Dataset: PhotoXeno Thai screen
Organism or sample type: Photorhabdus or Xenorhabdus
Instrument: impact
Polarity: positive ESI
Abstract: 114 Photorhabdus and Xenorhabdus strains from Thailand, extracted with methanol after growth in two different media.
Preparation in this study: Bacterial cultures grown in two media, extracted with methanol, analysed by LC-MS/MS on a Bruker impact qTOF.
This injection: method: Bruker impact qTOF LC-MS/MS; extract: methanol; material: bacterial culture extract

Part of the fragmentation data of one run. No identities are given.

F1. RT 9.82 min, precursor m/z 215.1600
[98.0589,58]; [105.0333,37]; [115.0511,75]; [128.0612,43]; [165.0698,63]; [169.0726,37]; [189.0703,68]; [190.0782,126]; [191.0861,999]; [192.0930,105]; [202.0765,54]; [203.0838,35]

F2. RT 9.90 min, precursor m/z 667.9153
[102.0662,443]; [115.0743,81]; [117.0903,242]; [124.0798,475]; [131.0692,81]; [133.0852,999]; [144.0765,115]; [146.0929,340]; [155.0983,179]; [166.0897,143]; [168.1066,136]; [177.1120,434]; [188.1028,100]; [199.1242,134]; [221.1385,221]; [265.1645,84]; [356.2174,160]; [469.3017,117]

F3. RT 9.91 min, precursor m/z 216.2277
[114.0456,68]; [115.0519,76]; [124.9679,31]; [128.0614,48]; [129.0686,38]; [142.0395,57]; [143.0503,31]; [165.0713,158]; [189.0695,143]; [190.0753,87]; [191.0854,999]; [192.0918,337]; [193.0970,30]; [202.0798,32]; [203.0838,37]; [204.0941,45]

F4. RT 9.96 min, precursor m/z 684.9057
[99.0793,173]; [102.0663,477]; [117.0900,302]; [124.0799,568]; [133.0852,999]; [144.0762,173]; [146.0929,320]; [155.0984,207]; [157.1221,137]; [166.0903,164]; [177.1121,472]; [188.1035,140]; [221.1382,200]; [253.1547,554]; [271.1648,326]; [342.2383,227]; [370.2332,677]; [483.3166,355]

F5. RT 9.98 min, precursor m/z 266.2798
[101.9484,92]; [115.0532,209]; [127.0522,101]; [130.1059,95]; [132.9383,95]; [133.1001,101]; [139.0274,89]; [152.0655,146]; [191.0851,999]; [192.0935,653]; [192.1213,92]; [193.0949,227]; [202.0787,206]; [203.0818,373]; [205.1013,116]; [220.0877,611]; [235.1124,107]; [248.0793,95]

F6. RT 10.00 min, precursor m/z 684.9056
[102.0661,446]; [117.0901,281]; [124.0799,546]; [133.0852,999]; [144.0763,154]; [146.0930,342]; [155.0985,185]; [166.0898,162]; [177.1120,478]; [199.1249,148]; [221.1382,195]; [253.1542,637]; [271.1651,426]; [342.2390,231]; [370.2331,886]; [371.2360,167]; [483.3170,448]; [585.3489,162]

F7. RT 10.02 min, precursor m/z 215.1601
[98.0606,62]; [109.0756,59]; [109.9881,57]; [112.9669,50]; [115.0531,153]; [116.9196,54]; [117.0532,66]; [118.0677,50]; [142.0386,89]; [165.0712,96]; [167.0569,55]; [169.0760,52]; [189.0705,204]; [190.0765,155]; [191.0856,999]; [192.0919,503]; [202.0780,52]; [204.0918,54]

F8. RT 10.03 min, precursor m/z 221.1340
[95.0462,37]; [105.0329,38]; [122.0264,95]; [128.0584,39]; [131.0693,38]; [132.9747,43]; [134.9535,45]; [142.0419,96]; [143.0757,39]; [155.0630,42]; [165.0697,143]; [189.0706,176]; [190.0783,126]; [191.0847,999]; [192.0916,619]; [193.0978,53]; [202.0811,37]; [202.0959,38]

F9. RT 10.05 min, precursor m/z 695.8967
[99.0788,122]; [102.0661,440]; [115.0744,78]; [117.0903,277]; [124.0796,518]; [133.0853,999]; [144.0763,174]; [146.0928,334]; [155.0983,221]; [166.0901,152]; [168.1066,140]; [177.1121,460]; [188.1028,109]; [199.1250,121]; [210.1163,79]; [221.1383,198]; [272.2949,87]; [370.2334,86]

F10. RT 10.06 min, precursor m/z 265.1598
[98.9846,460]; [115.0530,165]; [140.9948,77]; [152.0866,93]; [190.0773,109]; [191.0851,903]; [192.0920,999]; [192.2232,90]; [193.0953,218]; [194.1018,167]; [202.0737,191]; [203.0829,343]; [204.0912,244]; [205.1959,101]; [219.0828,101]; [220.0883,335]; [251.1592,82]; [261.1351,104]

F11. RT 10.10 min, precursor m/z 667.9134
[102.0664,470]; [117.0902,222]; [124.0799,459]; [133.0853,862]; [144.0757,146]; [146.0927,306]; [155.0987,182]; [168.1070,166]; [177.1120,493]; [221.1377,194]; [253.1545,776]; [271.1651,432]; [342.2383,263]; [370.2334,999]; [371.2370,211]; [483.3167,479]; [484.3205,171]; [568.3581,216]

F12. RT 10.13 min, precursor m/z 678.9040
[102.0665,535]; [117.0905,263]; [124.0797,577]; [133.0851,999]; [144.0759,131]; [146.0930,360]; [155.0981,257]; [166.0895,155]; [168.1071,169]; [177.1121,510]; [188.1026,95]; [190.1203,105]; [199.1249,125]; [210.1150,97]; [221.1380,194]; [265.1639,95]; [370.2348,93]; [678.9075,95]

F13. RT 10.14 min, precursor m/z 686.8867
[99.0794,91]; [102.0664,618]; [115.0744,74]; [117.0904,195]; [124.0799,601]; [131.0699,75]; [133.0853,999]; [134.0882,71]; [144.0763,195]; [146.0932,298]; [155.0986,136]; [166.0897,143]; [168.1067,117]; [177.1121,376]; [188.1032,79]; [221.1386,102]; [253.1540,73]; [686.8922,126]

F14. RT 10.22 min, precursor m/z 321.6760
[97.0991,381]; [149.0391,325]; [187.0767,287]; [194.9804,225]; [203.0838,281]; [209.0732,225]; [226.1348,281]; [235.1266,287]; [241.1435,275]; [249.1495,343]; [261.1524,281]; [276.1483,331]; [282.1734,319]; [291.6832,231]; [295.6793,705]; [304.6857,999]; [305.1849,237]; [312.6728,387]

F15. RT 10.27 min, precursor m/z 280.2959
[95.0843,858]; [97.1002,86]; [109.1002,358]; [115.0536,43]; [123.1165,84]; [191.0854,265]; [192.0931,457]; [193.0968,69]; [202.0773,86]; [203.0854,133]; [204.0919,68]; [205.1002,67]; [219.0808,42]; [220.0883,490]; [221.0921,86]; [224.2372,999]; [225.2408,100]; [266.2475,72]

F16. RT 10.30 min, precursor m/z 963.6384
[99.0795,135]; [102.0665,338]; [115.0749,130]; [117.0898,504]; [124.0793,249]; [133.0857,999]; [144.0764,234]; [146.0938,274]; [166.0897,225]; [177.1122,460]; [188.1022,162]; [210.1152,131]; [221.1390,200]; [266.2487,152]; [284.2579,157]; [400.2437,348]; [608.3794,587]; [609.3820,221]

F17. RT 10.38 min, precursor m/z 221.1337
[100.0230,55]; [103.0055,43]; [116.0575,47]; [130.0248,57]; [134.9800,49]; [139.9667,43]; [162.1062,47]; [164.0803,41]; [165.0701,164]; [189.0697,177]; [190.0782,181]; [191.0850,999]; [192.0902,380]; [202.0747,73]; [202.1263,44]; [203.0849,104]; [204.0914,48]; [219.0784,40]

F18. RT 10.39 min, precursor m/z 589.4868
[99.0795,96]; [102.0662,909]; [115.0745,67]; [117.0900,153]; [124.0796,666]; [131.0682,72]; [133.0849,999]; [134.0891,68]; [144.0763,140]; [146.0932,292]; [155.0984,153]; [166.0898,91]; [168.1063,69]; [177.1122,381]; [188.1017,87]; [221.1385,83]; [306.2399,544]; [307.2430,142]

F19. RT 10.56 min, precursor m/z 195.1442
[95.0883,222]; [98.0594,560]; [105.0677,197]; [107.0481,247]; [121.0744,232]; [124.1117,535]; [130.0629,212]; [136.1188,172]; [143.9436,172]; [149.1081,267]; [150.0947,212]; [154.0727,429]; [163.0868,207]; [164.1076,267]; [176.1062,177]; [189.0710,555]; [191.0851,999]; [191.1147,217]

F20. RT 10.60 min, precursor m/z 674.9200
[102.0663,460]; [115.0742,97]; [117.0901,217]; [124.0798,578]; [131.0697,83]; [133.0853,999]; [144.0764,113]; [146.0932,335]; [155.0984,198]; [166.0899,134]; [168.1069,139]; [177.1122,488]; [188.1029,95]; [190.1200,76]; [199.1253,122]; [221.1380,187]; [253.1543,82]; [370.2331,107]

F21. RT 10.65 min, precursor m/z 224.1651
[98.0542,191]; [100.9283,168]; [103.0050,305]; [103.0517,180]; [115.0630,155]; [116.0609,227]; [121.0633,431]; [126.9687,168]; [135.9592,174]; [145.9311,335]; [146.0614,221]; [147.0798,174]; [149.1049,209]; [166.0733,215]; [189.0707,281]; [191.0858,299]; [192.0903,999]; [204.0925,221]

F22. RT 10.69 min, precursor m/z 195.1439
[97.0752,169]; [97.9891,292]; [107.0108,182]; [107.0490,324]; [108.0515,169]; [109.9706,214]; [121.0739,175]; [123.0885,201]; [135.0419,318]; [138.0902,175]; [148.1104,253]; [152.1048,208]; [153.1034,246]; [154.0761,240]; [170.1331,324]; [180.0645,272]; [191.0853,999]; [192.0934,396]

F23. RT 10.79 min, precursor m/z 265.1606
[102.0354,137]; [103.0522,137]; [104.9281,137]; [113.9652,252]; [120.0790,331]; [134.9613,152]; [136.1171,152]; [142.9481,137]; [155.9524,200]; [176.0859,142]; [191.0861,768]; [192.0932,999]; [202.0789,179]; [203.0815,137]; [204.1716,168]; [215.0845,147]; [220.0889,200]; [235.1214,142]

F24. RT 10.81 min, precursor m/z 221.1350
[115.0401,70]; [115.9491,82]; [118.0413,63]; [119.0506,63]; [121.0980,60]; [129.9578,60]; [130.0238,82]; [165.0696,140]; [165.1306,72]; [166.0748,89]; [167.9393,108]; [189.0714,287]; [190.0765,118]; [191.0855,999]; [192.0920,436]; [200.0249,70]; [202.0734,70]; [215.0440,77]

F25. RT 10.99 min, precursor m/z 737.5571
[99.0789,115]; [102.0662,520]; [108.0841,76]; [115.0746,120]; [117.0901,249]; [124.0798,519]; [131.0697,73]; [133.0853,999]; [144.0762,177]; [146.0933,266]; [155.0990,157]; [166.0898,173]; [168.1065,120]; [177.1120,389]; [188.1031,107]; [199.1248,63]; [221.1384,108]; [380.2773,69]

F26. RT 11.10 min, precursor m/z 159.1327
[97.0012,999]; [97.9380,217]; [101.9047,500]; [105.0306,217]; [105.0469,543]; [115.0528,217]; [116.0614,521]; [117.0584,586]; [120.0923,217]; [131.1137,326]; [134.9763,717]; [138.9261,195]; [143.0730,478]; [146.0960,608]

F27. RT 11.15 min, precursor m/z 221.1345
[97.9895,341]; [104.0496,122]; [116.0013,108]; [131.0690,108]; [133.0950,104]; [133.9738,122]; [140.9409,94]; [143.0596,132]; [146.0624,94]; [152.9515,118]; [163.9558,97]; [166.9999,104]; [187.0815,104]; [189.0699,185]; [191.0857,999]; [192.0943,279]; [202.0755,125]; [204.0912,139]

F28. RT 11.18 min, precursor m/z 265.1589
[97.1001,214]; [226.2525,999]; [227.2554,140]

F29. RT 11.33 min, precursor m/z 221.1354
[96.9345,66]; [101.9480,45]; [105.0382,68]; [119.0458,76]; [133.0520,47]; [139.0085,45]; [142.0410,131]; [144.0465,71]; [161.0995,60]; [165.0695,52]; [168.0638,58]; [189.0708,225]; [190.0800,87]; [191.0856,999]; [192.0935,262]; [193.0979,47]; [201.1402,55]; [205.0620,94]

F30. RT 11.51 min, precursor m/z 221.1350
[96.0243,77]; [98.0589,80]; [103.0511,102]; [105.0352,74]; [110.9723,106]; [112.9347,96]; [116.9679,118]; [119.0518,131]; [131.9741,102]; [139.0320,83]; [140.9713,77]; [140.9934,74]; [142.9754,83]; [151.0746,125]; [159.0689,90]; [176.0306,83]; [191.0862,999]; [192.0891,215]

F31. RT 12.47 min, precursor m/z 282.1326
[191.0855,316]; [192.0929,469]; [200.0826,124]; [201.0912,109]; [203.0861,97]; [207.0917,391]; [208.0989,154]; [214.1013,280]; [215.1065,325]; [220.0881,430]; [221.0918,105]; [222.1151,767]; [223.1212,159]; [229.1237,233]; [231.1202,189]; [241.1220,117]; [243.1208,151]; [252.1260,999]

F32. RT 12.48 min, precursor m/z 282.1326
[191.0853,215]; [192.0931,353]; [200.0836,123]; [203.0848,86]; [205.1002,79]; [206.0846,125]; [207.0919,320]; [208.0986,122]; [214.1003,245]; [215.1071,296]; [220.0879,351]; [222.1154,923]; [223.1191,119]; [229.1221,201]; [231.1201,252]; [243.1200,87]; [252.1256,999]; [253.1278,89]
